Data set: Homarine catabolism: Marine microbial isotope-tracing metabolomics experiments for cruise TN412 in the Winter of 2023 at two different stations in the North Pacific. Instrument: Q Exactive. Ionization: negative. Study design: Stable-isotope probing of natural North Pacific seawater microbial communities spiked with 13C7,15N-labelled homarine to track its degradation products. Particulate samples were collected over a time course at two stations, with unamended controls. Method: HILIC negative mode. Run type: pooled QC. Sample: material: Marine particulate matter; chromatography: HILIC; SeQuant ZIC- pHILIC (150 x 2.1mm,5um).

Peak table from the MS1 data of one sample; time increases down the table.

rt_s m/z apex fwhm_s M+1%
164 176.057 5.1e4 29 -
165 453.850 8.4e4 14 -
165 163.963 6.0e4 42 -
166 61.998 1.0e5 16 -
166 401.370 6.2e4 53 -
167 121.028 3.8e5 25 -
167 107.049 4.4e4 10 -
167 526.828 4.3e4 6 -
168 654.787 4.7e4 15 -
169 151.039 5.1e4 7 -
169 314.900 7.7e4 19 -
170 101.980 4.8e4 6 -
170 119.048 4.4e4 16 -
172 122.035 3.1e5 27 -
172 121.059 6.6e4 61 -
172 368.384 6.5e4 17 -
172 154.998 6.3e4 6 -
172 172.051 4.6e4 8 -
172 108.044 4.2e4 4 -
173 119.043 4.5e4 8 -
173 187.081 4.3e4 5 -
174 771.743 5.8e4 20 -
175 80.916 5.3e4 19 -
175 155.035 5.2e4 19 -
176 114.935 8.6e4 22 -
176 148.112 5.5e4 9 -
176 137.071 4.9e4 15 -
176 146.046 4.1e4 24 -
176 652.790 4.1e4 14 -
177 225.089 1.2e5 6 -
177 172.070 5.4e4 7 -
177 124.971 4.8e4 12 -
178 143.035 7.5e4 33 -
178 191.057 5.5e4 65 -
178 239.140 4.9e4 19 -
178 199.170 4.6e4 9 -
178 229.084 4.1e4 10 -
178 157.086 4.1e4 6 -
179 210.059 1.2e5 25 -
179 154.087 9.2e4 5 -
